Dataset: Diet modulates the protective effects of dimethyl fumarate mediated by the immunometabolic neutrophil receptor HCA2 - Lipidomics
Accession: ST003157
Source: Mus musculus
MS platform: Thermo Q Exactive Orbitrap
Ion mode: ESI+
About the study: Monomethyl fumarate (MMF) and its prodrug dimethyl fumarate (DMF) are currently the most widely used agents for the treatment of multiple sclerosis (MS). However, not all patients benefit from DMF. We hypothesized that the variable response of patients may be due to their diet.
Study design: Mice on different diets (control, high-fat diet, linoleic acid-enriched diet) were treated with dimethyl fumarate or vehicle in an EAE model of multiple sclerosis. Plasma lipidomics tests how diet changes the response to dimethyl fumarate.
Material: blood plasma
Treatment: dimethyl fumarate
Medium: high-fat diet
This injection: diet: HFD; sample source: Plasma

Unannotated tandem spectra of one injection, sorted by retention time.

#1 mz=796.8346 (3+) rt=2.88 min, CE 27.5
M/Z,int
327.2002,5
310.2826,19
309.3152,6
309.2796,100
283.2647,9
283.1757,8
243.1228,5
239.1502,7
221.1397,4
177.1126,28

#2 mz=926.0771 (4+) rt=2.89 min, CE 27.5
M/Z,int
2534.9106,12
1150.4823,11
666.4219,10
310.2834,20
309.2795,100

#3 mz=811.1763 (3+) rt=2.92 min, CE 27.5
M/Z,int
371.2292,5
327.2021,7
310.2828,20
309.2797,100
287.1500,5
283.2641,6
283.1760,6
239.1494,6
177.1128,21
175.0970,5

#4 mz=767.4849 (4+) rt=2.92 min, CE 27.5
M/Z,int
375.2025,3
371.2289,4
327.2031,5
310.2831,20
309.2795,100
283.2640,9
283.1762,7
243.1242,3
239.1494,5
221.1389,5

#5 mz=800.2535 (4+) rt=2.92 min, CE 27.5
M/Z,int
2709.0400,3
515.3167,5
371.2299,4
327.2021,5
310.2826,17
309.2796,100
287.1501,6
283.1760,6
239.1499,5
221.1373,4

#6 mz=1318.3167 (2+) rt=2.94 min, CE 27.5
M/Z,int
1299.3960,38
1021.6908,34
788.7218,27
680.1404,23
572.2723,28
518.3232,64
459.2536,50
435.6158,25
407.9740,23
309.2805,100

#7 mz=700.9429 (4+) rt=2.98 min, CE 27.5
M/Z,int
1748.6339,9
1280.2653,7
1073.7119,7
914.5989,8
739.2401,7
432.0491,7
310.2823,17
309.2795,100
283.2632,13
283.1772,10

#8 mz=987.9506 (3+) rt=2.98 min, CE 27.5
M/Z,int
844.2042,3
463.2550,3
371.2288,5
327.2021,4
310.2837,20
309.2795,100
239.1490,4

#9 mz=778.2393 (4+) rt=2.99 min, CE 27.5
M/Z,int
415.2544,4
371.2264,7
327.2023,7
310.2827,17
309.2793,100
287.1493,5
283.1760,6
243.1223,3
239.1496,5
221.1393,5

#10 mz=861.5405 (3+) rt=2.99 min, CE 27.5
M/Z,int
2519.0920,7
1756.0277,7
310.2823,11
309.2805,26
307.2640,17
284.2678,11
283.2638,100
283.1771,8
184.0737,8
177.1119,21

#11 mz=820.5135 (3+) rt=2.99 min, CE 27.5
M/Z,int
419.2314,5
375.2034,6
371.2309,4
331.1777,4
310.2832,20
309.2795,100
283.1760,9
239.1495,7
177.1128,20
175.0967,4

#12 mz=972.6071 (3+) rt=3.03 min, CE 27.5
M/Z,int
419.2317,3
371.2290,4
327.2032,5
310.2829,15
309.2797,100
283.1750,4

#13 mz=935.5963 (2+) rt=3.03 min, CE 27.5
M/Z,int
1828.2200,14
310.2838,12
309.2797,25
307.2635,83
284.2670,17
283.2632,45
283.1772,14
177.1127,37
133.0865,100
131.0705,11

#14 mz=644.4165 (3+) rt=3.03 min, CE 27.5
M/Z,int
1824.1453,14
1405.7479,16
864.7712,13
704.0364,13
316.0487,12
309.2794,13
307.2643,31
301.2760,13
177.1122,45
133.0863,100

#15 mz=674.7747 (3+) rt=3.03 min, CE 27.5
M/Z,int
1655.6635,10
1292.7800,11
800.5525,10
758.9453,10
459.2823,10
321.4404,8
310.2835,18
309.2795,100
283.2639,9
177.1127,21

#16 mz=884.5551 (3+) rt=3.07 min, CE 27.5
M/Z,int
463.2543,3
419.2271,3
375.2019,3
371.2302,4
331.1763,3
327.2021,5
310.2827,15
309.2795,100
283.1754,7
239.1493,5

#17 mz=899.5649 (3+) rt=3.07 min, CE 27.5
M/Z,int
375.2014,3
371.2281,4
327.2019,5
310.2829,16
309.2795,100
283.1758,6
239.1496,5

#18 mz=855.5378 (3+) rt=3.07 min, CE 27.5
M/Z,int
419.2281,3
371.2264,4
327.2016,5
310.2831,20
309.2795,100
287.1486,4
283.1758,6
243.1241,4
239.1502,5
177.1128,17

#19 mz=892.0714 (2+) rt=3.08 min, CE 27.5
M/Z,int
309.2792,32
308.2680,20
307.2639,97
283.2641,21
283.1759,10
239.1509,11
177.1125,32
155.0701,12
133.0864,100
131.0704,11

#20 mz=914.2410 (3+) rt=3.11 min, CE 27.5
M/Z,int
419.2297,3
371.2281,4
327.2018,5
310.2831,15
309.2795,100
307.2628,6
283.1750,7
239.1499,5

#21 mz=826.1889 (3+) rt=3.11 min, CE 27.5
M/Z,int
375.2020,5
331.1750,5
327.2018,7
310.2830,17
309.2795,100
308.2683,5
307.2642,15
283.1764,9
239.1497,7
177.1125,18

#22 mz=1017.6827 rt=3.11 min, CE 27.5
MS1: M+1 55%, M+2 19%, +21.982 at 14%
M/Z,int
522.3570,5
496.3415,15
478.3311,5
184.0739,100
104.1073,26
86.0967,4

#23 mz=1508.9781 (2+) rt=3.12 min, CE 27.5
M/Z,int
1013.6577,12
518.3234,100
510.3571,4
459.2495,57

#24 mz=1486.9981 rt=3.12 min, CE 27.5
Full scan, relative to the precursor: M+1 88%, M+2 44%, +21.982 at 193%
M/Z,int
496.3412,100
478.3299,18
184.0738,68
104.1073,61

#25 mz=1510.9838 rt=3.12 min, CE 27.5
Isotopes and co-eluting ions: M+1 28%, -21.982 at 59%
M/Z,int
520.3288,8
519.3266,35
518.3231,50
461.2560,9
460.2523,34
459.2493,64
146.9821,6
105.1106,10
104.1073,100

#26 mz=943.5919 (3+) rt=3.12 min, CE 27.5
M/Z,int
371.2302,4
327.2034,4
310.2830,17
309.2794,100
283.1758,5
239.1496,5
221.1384,3

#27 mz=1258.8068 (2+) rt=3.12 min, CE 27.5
M/Z,int
1422.8645,62
1421.8529,57
1011.1518,48
927.5270,52
926.5255,100
762.9830,56
515.8162,37
515.3147,70
510.3585,61
478.3263,49

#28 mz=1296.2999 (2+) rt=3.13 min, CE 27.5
M/Z,int
1290.7399,8
1013.6605,11
647.7436,6
519.3263,30
518.3235,100
460.2538,21
459.2491,63
309.2788,56

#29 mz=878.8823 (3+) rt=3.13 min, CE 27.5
M/Z,int
2132.0872,5
1134.4940,5
409.3268,4
353.3067,5
327.2023,6
310.2837,12
309.2796,100
283.1759,10
239.1488,6
221.1385,4

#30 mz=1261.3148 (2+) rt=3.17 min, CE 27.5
M/Z,int
1014.6596,3
1013.6552,7
519.3264,16
518.3234,100
510.3564,4
460.2527,10
459.2495,79

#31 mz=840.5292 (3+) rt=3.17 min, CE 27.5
M/Z,int
496.3416,5
371.2289,4
331.1765,4
327.2025,5
310.2830,16
309.2796,100
283.1758,5
243.1228,3
239.1495,5
177.1127,14

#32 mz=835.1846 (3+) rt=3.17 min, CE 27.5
M/Z,int
375.2021,5
371.2282,4
310.2826,15
309.2794,100
283.2635,3
283.1754,5
243.1245,4
239.1495,5
177.1127,16
175.0967,4

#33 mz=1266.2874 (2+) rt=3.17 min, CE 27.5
M/Z,int
1045.5817,20
1044.5972,43
673.2402,22
597.5139,15
496.3423,100
478.3269,17
386.4768,13
296.4013,11
267.4496,11
184.0737,43

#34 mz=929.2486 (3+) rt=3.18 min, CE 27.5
M/Z,int
415.2544,4
371.2299,4
327.2025,5
310.2829,30
309.2796,100
283.1757,6
239.1498,5
221.1383,3

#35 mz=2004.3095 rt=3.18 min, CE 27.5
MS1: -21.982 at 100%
M/Z,int
1784.0259,5
1013.6550,12
766.3672,5
655.5474,5
634.1346,4
519.3255,14
518.3233,100
460.2529,6
459.2495,63
319.7220,4

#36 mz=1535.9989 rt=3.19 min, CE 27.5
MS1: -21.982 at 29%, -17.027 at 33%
M/Z,int
545.3443,14
544.3392,42
519.3273,26
518.3241,82
486.2716,15
485.2653,45
460.2529,35
459.2492,100
313.2740,4
146.9823,15

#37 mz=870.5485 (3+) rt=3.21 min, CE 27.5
M/Z,int
371.2308,3
327.2039,4
310.2828,21
309.2796,100
283.1764,5
243.1236,3
239.1502,5

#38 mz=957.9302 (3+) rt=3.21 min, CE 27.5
M/Z,int
828.1110,7
459.4660,7
401.2977,6
379.8878,5
310.2825,10
309.2795,100
307.2643,11
218.8931,5
199.1352,5

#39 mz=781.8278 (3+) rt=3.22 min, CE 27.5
M/Z,int
419.2302,5
375.2032,5
310.2831,16
309.2795,100
307.2641,14
283.2639,6
283.1762,6
243.1231,5
239.1496,7
177.1127,19

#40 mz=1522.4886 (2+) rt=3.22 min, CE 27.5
M/Z,int
2978.5454,9
2871.4214,8
544.3409,25
530.3984,8
519.3298,18
518.3248,100
496.3458,9
485.2652,12
460.2539,7
459.2487,60

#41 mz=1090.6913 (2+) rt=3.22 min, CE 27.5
M/Z,int
595.3590,37
594.3533,27
536.2866,43
535.2797,34
519.3281,33
518.3245,45
460.2550,45
459.2509,58
309.2796,100
184.0734,33

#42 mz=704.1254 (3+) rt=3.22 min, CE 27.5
M/Z,int
310.2819,16
309.2795,100
283.2645,10
283.1768,3
239.1503,3
221.1385,4
177.1127,18
175.0968,3

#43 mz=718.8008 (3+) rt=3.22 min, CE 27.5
M/Z,int
371.2296,4
327.2037,4
310.2832,19
309.2796,100
283.2633,10
283.1763,3
221.1391,3
177.1129,17
175.0967,4
155.0704,4

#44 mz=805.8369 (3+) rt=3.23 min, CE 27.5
M/Z,int
375.2028,4
327.2013,4
310.2828,22
309.2796,100
287.1499,4
283.2641,4
283.1758,6
239.1490,5
195.1227,4
177.1129,13

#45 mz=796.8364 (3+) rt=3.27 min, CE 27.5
M/Z,int
371.2292,4
327.2011,5
310.2828,14
309.2795,100
287.1492,4
283.1757,7
239.1494,5
195.1231,5
177.1128,18
175.0966,5

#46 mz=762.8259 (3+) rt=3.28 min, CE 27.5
M/Z,int
327.2018,3
310.2828,17
309.2795,100
239.1496,4
177.1125,14

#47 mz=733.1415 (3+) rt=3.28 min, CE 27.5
M/Z,int
371.2303,4
310.2829,12
309.2795,100
283.1757,4
177.1127,17

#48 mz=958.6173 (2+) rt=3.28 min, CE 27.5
M/Z,int
371.2287,4
327.2038,4
310.2829,21
309.2796,100
177.1128,13
175.0967,4
137.0597,4
134.0893,3
133.0864,49

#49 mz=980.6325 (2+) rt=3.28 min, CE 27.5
M/Z,int
310.2826,19
309.2794,100
177.1129,14
175.0971,3
155.0701,3
137.0599,4

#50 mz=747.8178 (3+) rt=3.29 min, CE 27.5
M/Z,int
415.2572,4
371.2291,4
327.2028,4
310.2829,19
309.2794,100
283.2643,3
283.1766,3
239.1502,3
221.1388,3
177.1126,18

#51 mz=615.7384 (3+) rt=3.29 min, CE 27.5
M/Z,int
1220.5717,18
825.4677,15
816.4841,15
315.8061,13
310.2837,27
309.2789,100
285.8237,12
283.2648,54
177.1128,23
133.0863,57

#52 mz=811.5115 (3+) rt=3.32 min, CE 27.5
M/Z,int
419.2282,3
375.2034,3
331.1770,3
327.2025,4
310.2823,18
309.2795,100
283.1771,6
239.1494,5
177.1123,12

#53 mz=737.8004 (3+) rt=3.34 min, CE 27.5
M/Z,int
1450.6782,11
1406.8624,12
353.6378,8
327.2025,10
310.2815,17
309.2797,100
307.2650,13
261.4184,7
261.0666,8
177.1120,26

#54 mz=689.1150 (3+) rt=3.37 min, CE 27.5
M/Z,int
327.2034,3
310.2833,10
309.2795,100
283.2637,4
283.1761,4
177.1126,16
155.0701,3

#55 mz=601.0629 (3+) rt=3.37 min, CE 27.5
M/Z,int
1409.4432,39
1077.0897,33
768.0418,35
309.2794,100
283.2640,39
169.0824,25
141.1870,19
134.0887,21
133.0859,61
125.9447,22

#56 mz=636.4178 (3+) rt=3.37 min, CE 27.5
M/Z,int
721.5876,7
560.4075,7
559.0103,6
386.3597,7
309.2803,7
284.2683,11
283.2635,49
184.0740,100
177.1128,9
133.0861,21

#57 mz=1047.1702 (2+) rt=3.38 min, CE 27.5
M/Z,int
551.3824,19
524.3657,9
523.3625,7
518.3260,14
492.3098,26
459.2477,20
310.2819,15
309.2794,100
184.0742,12
177.1123,8

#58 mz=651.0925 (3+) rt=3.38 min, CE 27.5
M/Z,int
1288.9695,8
992.6346,7
629.2896,6
516.7584,6
515.8665,6
389.3531,6
284.2682,21
283.2639,100
283.1766,7
177.1125,13

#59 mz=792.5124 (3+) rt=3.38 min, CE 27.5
M/Z,int
1461.1495,7
865.2812,6
581.2341,6
311.2916,6
310.2830,26
309.2794,100
284.2675,18
283.2639,42
283.1767,6
177.1125,14

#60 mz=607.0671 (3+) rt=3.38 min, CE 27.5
M/Z,int
827.1569,61
283.2643,100
204.1691,44
141.4748,41
136.8481,29
133.0859,37

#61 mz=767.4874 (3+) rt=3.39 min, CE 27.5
M/Z,int
1920.4774,8
344.4208,6
336.8257,5
310.2838,22
309.2797,100
306.9258,5
283.2634,5
283.1767,10
260.4821,5
177.1124,16

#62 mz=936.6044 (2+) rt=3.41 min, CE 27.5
M/Z,int
310.2827,19
309.2794,100
177.1125,12
175.0966,3
133.0863,37
131.0706,3

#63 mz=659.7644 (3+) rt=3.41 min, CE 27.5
M/Z,int
1126.2954,3
310.2831,12
309.3145,5
309.2795,100
283.2651,5
283.1777,4
221.1406,3
177.1124,16
175.0981,3

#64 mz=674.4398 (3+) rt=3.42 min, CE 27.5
M/Z,int
371.2274,3
327.2024,5
310.2826,10
309.2794,100
265.2524,4
239.1492,3
184.0742,3
177.1124,14
175.0964,4
155.0703,4

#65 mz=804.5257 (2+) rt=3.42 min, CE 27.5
M/Z,int
331.1748,6
327.2020,8
309.2793,97
283.1759,8
239.1497,7
177.1127,31
155.0704,9
133.0863,100
131.0707,9
111.0444,8

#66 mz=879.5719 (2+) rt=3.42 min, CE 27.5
M/Z,int
1706.7583,3
1248.7109,4
1000.4489,3
309.2802,8
284.2668,3
283.2637,100
283.2316,4
177.1122,6
155.0706,3
133.0863,27

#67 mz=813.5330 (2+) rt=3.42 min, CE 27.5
M/Z,int
1502.4996,4
1400.5741,4
769.6278,3
341.2323,4
309.2795,9
283.2638,100
283.2323,4
283.1778,4
177.1123,9
133.0863,35

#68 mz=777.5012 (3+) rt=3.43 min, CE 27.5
M/Z,int
1373.0681,5
1040.9784,6
987.8447,5
986.6650,5
970.8354,5
734.7648,5
310.2829,18
309.2793,100
239.1491,4
177.1124,18

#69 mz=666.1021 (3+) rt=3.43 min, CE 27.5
M/Z,int
1562.1003,11
512.9583,8
348.8118,7
293.4741,8
288.5868,8
284.2658,12
283.2638,100
266.9783,6
209.7209,6
184.0730,8

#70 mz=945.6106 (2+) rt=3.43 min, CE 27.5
M/Z,int
1661.9973,8
1554.0479,8
1293.1385,8
659.4913,7
516.8497,7
309.2799,6
284.2672,15
283.2639,100
177.1120,6
133.0859,24

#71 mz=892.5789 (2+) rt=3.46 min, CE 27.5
M/Z,int
310.2828,18
309.2795,100
177.1126,13
155.0707,3
133.0863,35
131.0707,3

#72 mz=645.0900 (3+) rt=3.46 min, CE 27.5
M/Z,int
997.2851,4
424.8194,4
327.2057,4
310.2818,17
309.2791,100
283.2639,10
283.1756,5
199.0968,4
177.1124,16
133.0863,42

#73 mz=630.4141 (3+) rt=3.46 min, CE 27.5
M/Z,int
1730.5656,8
1308.8882,9
1126.1194,9
871.2318,11
310.2827,11
309.2796,100
283.2637,8
261.8685,8
177.1125,15
133.0863,46

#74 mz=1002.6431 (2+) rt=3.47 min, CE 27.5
M/Z,int
310.2832,5
309.2794,100
177.1124,9

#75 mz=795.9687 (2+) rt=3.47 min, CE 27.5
M/Z,int
309.2795,70
283.1764,8
239.1495,7
177.1126,28
175.0966,7
155.0705,10
133.0863,100
131.0700,7
113.0595,6
111.0437,7

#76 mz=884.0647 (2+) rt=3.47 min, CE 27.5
M/Z,int
309.2794,100
239.1498,4
177.1131,12
175.0968,3
133.0863,46

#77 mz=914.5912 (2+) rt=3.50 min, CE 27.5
M/Z,int
327.2026,3
310.2820,5
309.2795,100
177.1126,10
133.0863,30

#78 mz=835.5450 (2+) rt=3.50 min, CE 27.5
M/Z,int
284.2671,20
283.2638,100
283.2318,3
177.1122,7
133.0862,28

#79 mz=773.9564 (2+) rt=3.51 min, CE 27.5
M/Z,int
375.2036,7
327.2036,6
309.2794,68
239.1490,6
177.1126,31
155.0706,10
137.0596,7
133.0863,100
131.0701,8
111.0440,8

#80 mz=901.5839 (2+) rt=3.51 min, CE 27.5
M/Z,int
948.5328,6
941.3694,5
716.7537,5
462.6037,6
309.2794,9
284.2675,20
283.2638,100
230.7493,5
177.1125,9
133.0863,26

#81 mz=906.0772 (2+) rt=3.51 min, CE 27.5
M/Z,int
310.2830,19
309.2796,100
177.1123,9
155.0703,3
133.0863,42
131.0703,4

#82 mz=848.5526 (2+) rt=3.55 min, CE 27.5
M/Z,int
310.2833,3
309.2795,100
177.1126,11
155.0701,3
133.0864,28

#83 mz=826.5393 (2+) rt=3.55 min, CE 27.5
M/Z,int
331.1747,3
310.2839,3
309.2795,100
283.1765,4
239.1502,3
177.1128,12
155.0707,3
133.0863,35
131.0707,3

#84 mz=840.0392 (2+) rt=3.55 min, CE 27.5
M/Z,int
310.2831,20
309.2795,100
239.1491,4
177.1127,13
155.0705,4
133.0863,41
131.0702,3

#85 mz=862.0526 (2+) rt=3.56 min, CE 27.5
M/Z,int
310.2841,4
309.2794,100
177.1128,9
133.0863,35

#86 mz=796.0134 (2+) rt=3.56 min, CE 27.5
M/Z,int
310.2838,4
309.2795,100
283.1770,4
239.1495,5
177.1125,16
155.0701,4
137.0596,4
133.0864,60
131.0701,5
111.0440,5

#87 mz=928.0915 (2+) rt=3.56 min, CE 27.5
M/Z,int
1081.5569,5
507.9374,4
492.6222,6
309.3148,6
309.2796,100
217.9604,4
177.1126,8
159.7059,3
146.5348,3
133.0863,30

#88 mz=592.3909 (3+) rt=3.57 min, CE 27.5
M/Z,int
1214.9458,100
655.1092,72
654.5383,72
556.3497,68
533.2668,97
454.3816,78
270.2738,55
208.2500,64
191.6836,52
164.7822,50

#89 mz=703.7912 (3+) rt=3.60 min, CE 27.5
M/Z,int
1139.9666,5
920.9457,5
327.2029,4
310.2832,25
309.2796,100
283.2640,10
283.1755,5
221.1395,6
184.0735,8
177.1120,12

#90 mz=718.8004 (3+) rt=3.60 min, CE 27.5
M/Z,int
786.6656,6
461.4440,4
310.2843,21
309.2796,100
306.2793,4
300.3304,4
283.1779,5
201.6501,4
199.4922,4
177.1124,16

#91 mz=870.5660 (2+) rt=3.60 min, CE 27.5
M/Z,int
310.2827,5
309.2797,100
177.1128,8
133.0864,26

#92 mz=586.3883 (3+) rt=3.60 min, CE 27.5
M/Z,int
1476.5536,75
897.1367,54
527.2598,89
518.3198,57
459.2499,70
309.2817,100
159.3067,34
135.8607,34
133.0864,56
130.8068,28

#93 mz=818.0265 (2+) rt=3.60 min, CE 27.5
M/Z,int
327.2027,4
310.2836,5
309.2795,100
177.1127,11
155.0701,3
137.0597,4
133.0863,35
131.0702,3

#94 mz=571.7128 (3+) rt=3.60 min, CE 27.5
M/Z,int
1588.5902,11
1030.5353,9
989.2711,10
852.2404,9
512.2851,100
511.2835,11
323.0827,7
184.0736,15
146.9823,6
133.0858,6

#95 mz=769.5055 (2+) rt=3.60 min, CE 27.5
M/Z,int
1514.9010,6
1203.6500,5
862.6930,5
588.1523,5
309.2808,7
283.2931,6
283.2638,100
239.1500,5
177.1137,9
133.0864,36

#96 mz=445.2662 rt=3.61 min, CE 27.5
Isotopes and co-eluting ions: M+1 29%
M/Z,int
445.2713,100
401.2419,8
194.9700,8
117.9140,7
107.1206,8
91.9548,22
91.9484,25

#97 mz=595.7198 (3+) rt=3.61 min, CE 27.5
M/Z,int
1567.2202,8
972.5909,6
760.4260,7
754.2784,7
687.7636,7
686.4434,6
310.2823,14
309.2797,100
177.1120,13
133.0865,42

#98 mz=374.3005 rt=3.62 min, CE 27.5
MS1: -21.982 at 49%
M/Z,int
374.3042,100
313.9563,3
212.2039,3
162.8485,3
91.9496,5
90.0779,2
90.0368,3
89.9540,3
72.0732,3

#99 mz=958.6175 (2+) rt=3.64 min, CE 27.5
M/Z,int
311.2945,6
310.2827,3
309.2794,100
263.5406,3
177.1121,9
133.0863,25

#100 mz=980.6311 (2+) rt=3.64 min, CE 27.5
M/Z,int
1784.9504,8
962.1164,7
781.3326,7
779.1845,7
310.2834,18
309.2792,100
178.3432,4
177.1123,10
175.1303,4
